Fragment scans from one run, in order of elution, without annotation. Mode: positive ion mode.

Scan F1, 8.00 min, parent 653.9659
99.0854;26,
103.0438;29,
108.0902;25,
115.0796;20,
117.0959;100,
147.0696;21,
157.1112;29,
157.1255;28,
175.1376;72,
186.1274;19,
233.1788;29,
313.2001;20,
361.1851;24,
389.2538;22,
419.2270;26,
477.2704;23,
535.3100;20,
651.3979;24

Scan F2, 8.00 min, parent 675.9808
87.0504;19,
103.0439;34,
115.0783;14,
117.0959;100,
133.0910;25,
157.1076;23,
157.1269;21,
175.1363;59,
233.1739;21,
389.2527;25,
405.2076;16,
447.2946;19,
463.2510;23,
521.2902;20,
579.3342;20,
637.3768;28,
672.4485;20,
672.9548;16

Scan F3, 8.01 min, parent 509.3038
95.0893;24,
107.0919;19,
142.0309;100,
147.1215;57,
161.1369;65,
163.1543;21,
175.1519;34,
201.1644;18,
215.1820;23,
243.1743;19,
369.3543;94,
370.3568;24

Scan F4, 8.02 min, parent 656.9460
103.0431;72,
117.0947;100,
147.0721;25,
157.1077;23,
175.1368;62,
233.1796;51,
313.2025;42,
361.1850;47,
371.2443;23,
389.2503;32,
419.2267;41,
447.2942;37,
477.2679;68,
535.3086;49,
593.3492;45,
594.3486;32,
627.4213;46,
651.3926;65

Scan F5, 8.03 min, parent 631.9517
87.0490;34,
99.0856;41,
103.0441;53,
108.0903;32,
117.0941;100,
118.1005;31,
161.0864;26,
175.1355;71,
233.1774;82,
255.1599;26,
313.1965;27,
375.2002;40,
389.2508;36,
433.2450;38,
491.2849;60,
549.3243;49,
605.4119;27,
607.3661;28

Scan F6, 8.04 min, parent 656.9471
103.0426;36,
117.0960;100,
157.1070;29,
175.1376;50,
186.1290;27,
233.1796;43,
313.2018;34,
331.2131;27,
361.1868;56,
371.2426;24,
389.2523;29,
419.2255;38,
447.2950;30,
477.2695;44,
535.3091;42,
593.3539;44,
651.3889;37,
655.4133;24

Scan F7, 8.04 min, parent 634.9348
99.0845;38,
103.0444;50,
117.0958;100,
175.1367;74,
233.1780;45,
313.1984;25,
317.1601;22,
331.2124;23,
371.2468;23,
375.2031;50,
389.2520;28,
433.2430;44,
447.2951;35,
491.2897;51,
549.3215;32,
605.4038;37,
605.9120;37,
607.3636;40

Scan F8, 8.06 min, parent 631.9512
87.0500;26,
99.0841;23,
103.0437;52,
117.0958;100,
157.1269;42,
175.1371;79,
233.1779;39,
313.2024;21,
331.2130;21,
353.2285;23,
375.1985;33,
389.2502;32,
433.2437;34,
491.2844;43,
549.3289;37,
605.9147;20,
607.3707;25,
629.4460;20

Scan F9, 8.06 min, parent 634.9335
87.0500;31,
103.0440;34,
115.0785;34,
117.0955;100,
157.1257;39,
161.0853;27,
175.1355;56,
233.1797;81,
375.2041;77,
389.2540;31,
433.2396;46,
447.2919;43,
491.2805;50,
549.3252;38,
605.4163;43,
605.9120;41,
607.3681;47,
631.4568;33

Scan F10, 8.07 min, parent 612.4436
79.0701;20,
87.0494;45,
99.0885;28,
108.0918;21,
115.0783;30,
117.0957;100,
157.1280;29,
175.1357;57,
184.0784;41,
233.1737;24,
389.2524;23,
447.2857;20,
471.3779;30,
505.2910;21,
583.4034;39,
583.9052;22,
609.3500;39,
610.3527;29

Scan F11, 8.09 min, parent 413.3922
121.1040;3,
131.0875;2,
149.1003;100,
150.1053;6,
151.0806;7,
163.1129;2,
174.1089;4,
175.1169;6,
189.1312;33,
190.1354;6,
191.1113;2,
203.1477;9,
205.1258;3

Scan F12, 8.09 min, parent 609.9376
87.0507;19,
99.0852;22,
117.0583;16,
117.0955;100,
157.1265;17,
165.0948;17,
175.1355;54,
233.1807;16,
279.2352;31,
313.2011;23,
331.1768;17,
389.2232;18,
447.2589;33,
447.2927;21,
471.3786;21,
472.3845;16,
505.3004;27,
583.3978;23

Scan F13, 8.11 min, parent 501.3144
498.3300;12,
498.3604;18,
499.3439;67,
499.3784;100

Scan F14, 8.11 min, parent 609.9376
99.0877;20,
115.0790;24,
117.0594;46,
117.0959;100,
175.1371;47,
233.1789;70,
279.2352;45,
331.1815;21,
389.2183;39,
389.2541;22,
390.2170;17,
447.2552;55,
505.3010;37,
563.3480;31,
583.3920;28,
583.8979;19,
607.3936;17,
607.4250;20

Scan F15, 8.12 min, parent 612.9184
117.0595;34,
117.0954;100,
175.1371;51,
233.1774;31,
255.1589;32,
279.2369;44,
331.2084;36,
389.2179;68,
447.2617;75,
505.2996;65,
563.3384;55,
564.3443;30,
583.4003;74,
583.8942;33,
584.3976;25,
609.3365;33,
610.3449;41,
611.3950;23

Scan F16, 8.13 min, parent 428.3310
95.0905;4,
103.0602;3,
107.0535;3,
109.1051;4,
120.0849;100,
121.0876;7,
131.0560;3,
149.0638;3,
149.1000;11,
165.0956;14,
166.0904;39,
167.0928;6

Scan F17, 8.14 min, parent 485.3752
93.0738;2,
165.0940;2,
190.0902;4,
205.0874;2,
321.2788;100,
322.2813;26,
323.2945;3,
482.3300;4,
482.3710;15,
483.3491;20,
483.3809;32

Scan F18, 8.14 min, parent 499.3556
133.0891;15,
481.3293;27,
482.3417;16,
496.3579;12,
497.3294;72,
497.3606;100

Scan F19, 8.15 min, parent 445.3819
81.0761;2,
109.1053;3,
119.0900;2,
132.0834;1,
137.1013;4,
137.1374;2,
145.1077;2,
147.1231;2,
159.0965;2,
165.0950;100,
166.0992;10,
188.0735;13,
425.3762;2,
443.1042;2,
443.3505;2

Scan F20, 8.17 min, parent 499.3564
106.0696;15,
163.0724;23,
177.0943;31,
178.0968;13,
262.1556;19,
337.2164;16,
481.3332;14,
496.3716;16,
497.2760;26,
497.3629;100

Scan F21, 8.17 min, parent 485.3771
109.1073;1,
194.1319;1,
321.2800;7,
322.2825;1,
399.3290;4,
482.3693;11,
483.3822;100

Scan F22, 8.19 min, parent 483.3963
321.2818;16,
331.2612;4,
341.3073;3,
395.2946;3,
399.3271;9,
400.3303;4,
451.3573;4,
453.3875;3,
465.3754;3,
480.3220;9,
481.2577;8,
481.3662;100

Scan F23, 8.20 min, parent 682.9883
87.0494;32,
103.0439;48,
115.0806;36,
117.0951;100,
157.1281;29,
175.1367;96,
205.1109;28,
233.1792;45,
291.2187;20,
313.2024;24,
331.2098;19,
361.1833;23,
389.2546;36,
419.2246;26,
447.2949;37,
535.3085;34,
593.3542;35,
651.3925;25

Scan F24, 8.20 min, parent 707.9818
87.0488;33,
103.0434;48,
117.0955;100,
157.1063;31,
157.1282;33,
175.1363;73,
233.1772;52,
255.1601;32,
313.2008;31,
331.2118;24,
389.2497;43,
405.2150;33,
447.2986;26,
463.2484;34,
521.2985;42,
579.3375;48,
637.3763;57,
695.4185;40

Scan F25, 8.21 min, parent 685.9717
103.0437;31,
108.0904;23,
115.0791;26,
117.0955;100,
157.1076;43,
157.1251;31,
175.1380;74,
233.1760;44,
313.2026;27,
361.1828;24,
389.2483;38,
419.2247;25,
447.2942;34,
477.2659;42,
505.3358;30,
535.3077;36,
593.3586;43,
651.3942;52

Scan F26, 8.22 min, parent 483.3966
187.0382;9,
321.2785;37,
322.2790;8,
399.3213;5,
400.3306;7,
453.3760;23,
454.3745;11,
465.3652;7,
480.3192;7,
481.3676;100

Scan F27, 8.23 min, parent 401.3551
81.0747;9,
95.0903;11,
97.0693;65,
98.0733;8,
109.0696;100,
109.1059;8,
121.1056;9,
123.0858;17,
123.1210;8,
133.1055;12,
135.1213;10,
147.1209;11,
149.1371;9,
159.1216;11,
161.1377;8,
173.1373;8,
299.2392;24,
383.3329;36

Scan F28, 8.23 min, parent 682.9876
87.0508;28,
99.0855;28,
103.0441;41,
108.0918;34,
115.0797;37,
117.0953;100,
157.1086;36,
157.1270;28,
175.1366;68,
186.1260;29,
233.1796;38,
389.2531;31,
477.2643;29,
535.3132;30,
593.3451;21,
651.3934;29,
679.4550;25,
679.9659;22

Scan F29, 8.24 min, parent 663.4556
87.0480;27,
99.0862;32,
103.0435;46,
108.0910;25,
117.0963;97,
157.1073;26,
175.1366;100,
186.1285;26,
233.1784;41,
313.2026;37,
331.2118;35,
375.2027;32,
389.2543;65,
433.2429;51,
447.2943;33,
491.2899;40,
549.3279;41,
607.3663;35

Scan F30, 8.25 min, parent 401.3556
95.0908;9,
97.0698;67,
107.0907;7,
109.0696;100,
109.1054;8,
110.0730;8,
121.1054;7,
123.0850;17,
123.1212;7,
135.1210;8,
147.1209;10,
149.1373;8,
159.1214;8,
177.1317;7,
299.2396;15,
365.3228;7,
383.3333;25,
384.3369;7

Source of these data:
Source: Mus musculus
MS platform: impact
Preparation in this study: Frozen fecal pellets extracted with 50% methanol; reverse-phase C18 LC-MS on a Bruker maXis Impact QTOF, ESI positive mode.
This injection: extract: 50% methanol; latitude and longitude as deposited: 32.84 N, 117.26 W; treatment: Trypanosoma cruzi infection (CL+Luc); method: LC-MS C18 positive ESI, maXis Impact; time: day 90 post-infection; infection phase: post; health: Chagas disease (infected); material: feces
Tags: Chagas, fecal, Trypanosoma cruzi
